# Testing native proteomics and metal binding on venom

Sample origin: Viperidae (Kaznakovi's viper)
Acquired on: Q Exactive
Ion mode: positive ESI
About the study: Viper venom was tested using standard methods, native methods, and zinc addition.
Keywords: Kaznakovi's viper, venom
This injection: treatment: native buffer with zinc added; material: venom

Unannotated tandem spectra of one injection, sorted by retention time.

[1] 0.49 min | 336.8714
strong:
149.9529; 151.9498; 167.9635; 252.8841; 268.8978; 270.8947; 294.8771; 296.8740; 312.8876; 314.8845

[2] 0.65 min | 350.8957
strong:
260.8746; 266.8998; 282.9134; 284.9107; 286.8540; 304.8644; 308.8928; 310.8896; 326.9034; 328.9003

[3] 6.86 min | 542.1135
weak:
85.0843; 129.1022; 310.0298; 339.0280
strong:
84.0809; 274.0530; 292.0635; 302.0480; 320.0585; 338.0246

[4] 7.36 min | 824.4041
weak:
145.0974; 173.0922; 238.1189
strong:
86.0966; 136.0760; 182.0814; 199.1806; 213.0871; 227.1755; 297.1083

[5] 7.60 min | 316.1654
weak:
205.0972; 252.8665; 272.8932; 296.8741; 298.8725
strong:
130.0652; 188.0707; 270.1239; 270.8771; 316.1658

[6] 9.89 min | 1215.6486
weak:
461.2874; 1215.6526
strong:
129.1023; 155.0816; 159.0918; 226.1552; 229.1548; 283.1767; 326.2076; 380.2296

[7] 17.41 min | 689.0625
weak:
87.0441; 248.0224; 262.9928
strong:
89.0598; 133.0859; 247.0190

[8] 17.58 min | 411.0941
weak:
80.9480; 82.9451; 88.9782; 202.0563; 208.9438; 248.0225; 312.9543; 371.1632
strong:
247.0190; 411.0940

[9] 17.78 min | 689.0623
weak:
87.0442; 248.0224; 262.9932; 487.0137
strong:
89.0598; 133.0861; 247.0192

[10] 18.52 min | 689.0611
weak:
104.9923; 248.0224; 262.9931; 396.9821
strong:
89.0598; 133.0860; 247.0190

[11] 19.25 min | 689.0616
weak:
87.0442; 177.1122; 248.0226; 262.9930
strong:
89.0598; 133.0860; 247.0192
